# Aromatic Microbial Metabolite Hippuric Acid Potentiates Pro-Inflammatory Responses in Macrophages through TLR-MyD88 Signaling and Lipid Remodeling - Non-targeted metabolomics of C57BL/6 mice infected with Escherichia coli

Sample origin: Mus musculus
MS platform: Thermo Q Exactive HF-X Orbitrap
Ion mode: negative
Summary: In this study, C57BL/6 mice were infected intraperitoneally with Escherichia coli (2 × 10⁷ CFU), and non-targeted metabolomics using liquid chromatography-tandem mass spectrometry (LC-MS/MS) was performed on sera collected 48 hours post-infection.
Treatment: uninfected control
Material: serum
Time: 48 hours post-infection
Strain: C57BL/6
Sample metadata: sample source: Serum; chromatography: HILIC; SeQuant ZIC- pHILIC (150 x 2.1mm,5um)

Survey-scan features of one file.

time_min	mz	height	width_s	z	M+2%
10.20	436.828	3.1e5	15	-	-
10.21	91.022	3.2e6	24	-	-
10.21	101.061	1.9e6	23	-	-
10.21	314.905	9.8e5	24	-	-
10.21	133.002	4.3e5	9	-	-
10.21	238.977	3.2e5	9	-	-
10.21	368.059	2.8e5	14	-	-
10.21	133.027	2.6e5	6	-	-
10.21	133.010	2.6e5	8	-	-
10.21	133.020	2.4e5	7	-	-
10.21	423.979	2.3e5	12	-	-
10.21	133.005	2.2e5	10	-	-
10.23	89.024	1.7e6	18	1	-
10.23	135.018	1.5e6	8	-	-
10.23	230.992	1.2e6	10	-	-
10.23	133.017	7.6e5	9	1	9
10.23	133.027	4.7e5	9	-	-
10.23	275.022	4.0e5	8	-	-
10.23	71.014	3.0e5	14	-	-
10.23	198.918	2.3e5	38	-	-
10.23	534.806	2.2e5	16	-	-
10.23	523.058	2.1e5	14	-	-
10.23	133.023	2.1e5	7	-	-
10.23	133.001	2.0e5	8	-	-
10.23	357.000	2.0e5	19	-	-
10.25	84.009	3.5e6	16	-	-
10.25	133.022	2.0e5	7	-	-
10.27	259.022	9.7e5	18	1	-
10.27	129.092	9.2e5	232	-	-
10.27	133.017	8.9e5	8	-	-
10.27	254.937	2.4e5	11	-	-
10.27	272.947	2.2e5	15	-	-
10.27	394.856	2.2e5	31	-	-
10.27	133.003	2.0e5	10	-	-
10.29	412.882	5.2e5	18	-	-
10.29	133.026	2.8e5	9	-	-
10.29	133.019	2.3e5	11	-	-
10.29	232.939	1.9e5	11	-	-
10.31	121.029	1.7e6	22	-	-
10.31	216.928	1.4e6	17	-	-
10.31	316.954	2.7e5	15	-	-
10.33	274.141	5.3e5	9	1	-
10.33	308.058	4.0e5	49	-	-
10.33	328.974	3.2e5	11	-	-
10.33	454.839	2.4e5	28	-	-
10.37	138.020	3.2e6	15	-	-
10.37	87.045	1.3e6	10	-	-
10.37	356.862	3.6e5	38	-	-
10.38	96.977	3.3e5	8	-	-
10.40	135.030	2.6e6	13	1	2
10.40	207.015	7.5e5	10	1	-
10.40	289.033	4.2e5	10	-	-
10.40	351.057	2.0e5	9	-	-
10.42	89.024	8.9e5	25	-	-
10.42	73.029	8.6e5	29	-	-
10.42	394.846	5.9e5	30	-	-
10.42	80.965	1.9e5	14	-	-
10.44	152.986	3.9e5	13	-	-
10.46	336.888	2.1e5	34	-	-
10.48	314.880	2.4e6	23	-	-
10.48	156.946	1.1e6	31	-	-
10.48	392.858	3.1e5	22	1	-
10.48	352.850	3.0e5	34	-	-
10.48	332.891	2.8e5	22	-	-
10.48	358.887	2.4e5	27	-	-
10.48	272.924	2.2e5	29	-	-
10.48	276.895	2.2e5	30	-	-
10.50	296.870	4.7e5	23	-	-
10.52	315.880	2.4e5	23	-	-
10.54	374.847	4.5e5	23	-	-
10.54	96.977	3.5e5	9	-	-
10.56	258.992	1.4e6	13	1	4
10.56	216.929	1.2e6	13	-	-
10.56	75.009	5.7e5	138	-	-
10.57	156.946	1.2e6	9	-	-
10.57	191.020	1.0e6	13	-	-
10.59	118.951	2.8e5	43	-	-
10.61	103.999	5.2e5	33	-	-
10.61	348.912	3.4e5	31	-	-
10.61	275.872	2.1e5	37	-	-
10.63	234.914	1.6e6	32	-	-
10.63	312.891	1.0e6	30	-	-
10.63	188.020	2.6e5	8	-	-
10.63	390.869	2.5e5	29	-	-
10.63	294.881	2.4e5	30	-	-
10.63	408.879	2.3e5	29	1	-
10.65	252.924	2.3e6	31	-	-
10.67	84.009	3.1e6	25	-	-
10.67	116.929	2.9e6	15	-	-
10.67	91.022	2.8e6	7	-	-
10.67	191.020	1.5e6	6	-	-
10.67	209.030	1.4e6	5	-	-
10.67	87.045	1.3e6	14	-	-
10.67	274.872	1.2e6	37	-	-
10.67	330.902	8.1e5	29	1	8
10.67	558.065	3.5e5	16	1	-
10.67	80.965	2.1e5	32	-	-
10.67	338.887	2.0e5	33	1	-
10.69	253.924	2.3e5	29	-	-
10.69	175.946	2.2e5	33	-	-
